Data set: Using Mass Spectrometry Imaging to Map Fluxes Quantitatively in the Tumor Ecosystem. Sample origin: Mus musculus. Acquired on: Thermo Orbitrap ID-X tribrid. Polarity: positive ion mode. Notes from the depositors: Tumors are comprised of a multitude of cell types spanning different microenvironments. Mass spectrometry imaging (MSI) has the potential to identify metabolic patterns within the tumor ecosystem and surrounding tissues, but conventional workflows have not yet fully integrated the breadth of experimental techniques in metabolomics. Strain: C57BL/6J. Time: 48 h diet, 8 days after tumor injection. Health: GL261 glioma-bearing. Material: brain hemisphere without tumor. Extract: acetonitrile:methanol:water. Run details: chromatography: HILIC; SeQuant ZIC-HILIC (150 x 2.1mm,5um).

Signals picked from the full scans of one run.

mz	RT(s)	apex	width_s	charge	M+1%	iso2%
202.078	18	4.5e3	16	-	-	-
102.128	35	5.1e4	8	-	-	-
127.073	35	3.2e4	6	-	-	-
104.071	35	3.1e4	8	-	-	-
138.091	35	1.9e4	8	-	-	-
136.062	35	1.7e4	9	-	-	-
112.051	35	8.9e3	8	-	-	-
95.060	35	6.3e3	8	-	-	-
117.032	35	5.3e3	9	-	-	-
93.034	35	4.4e3	8	-	-	-
114.066	37	3.2e4	14	-	-	-
80.049	37	3.0e4	13	-	-	-
79.041	37	3.0e4	9	-	-	-
332.331	37	2.6e4	9	-	-	-
665.583	37	2.5e4	9	-	-	-
304.300	37	2.4e4	9	-	-	-
130.159	37	2.3e4	9	-	-	-
92.035	37	1.7e4	9	-	-	-
123.055	37	1.7e4	8	-	-	-
202.180	37	1.5e4	9	-	-	-
203.086	37	1.3e4	9	-	-	-
158.154	37	1.2e4	8	-	-	-
268.104	37	1.1e4	9	-	-	-
116.143	37	1.1e4	9	-	-	-
123.100	37	9.2e3	8	-	-	-
691.599	37	8.2e3	7	-	-	-
83.060	37	6.4e3	8	-	-	-
199.181	37	6.3e3	8	-	-	-
104.036	37	6.0e3	9	-	-	-
80.049	37	6.0e3	9	-	-	-
241.155	37	5.4e3	8	-	-	-
118.065	37	5.0e3	7	-	-	-
338.342	37	4.9e3	8	-	-	-
80.037	37	4.4e3	9	-	-	-
163.133	37	4.1e3	8	-	-	-
550.629	39	1.1e4	7	-	-	-
133.063	39	8.6e3	7	-	-	-
105.044	39	7.1e3	9	-	-	-
360.362	39	5.5e3	7	-	-	-
380.337	40	5.9e3	7	-	-	-
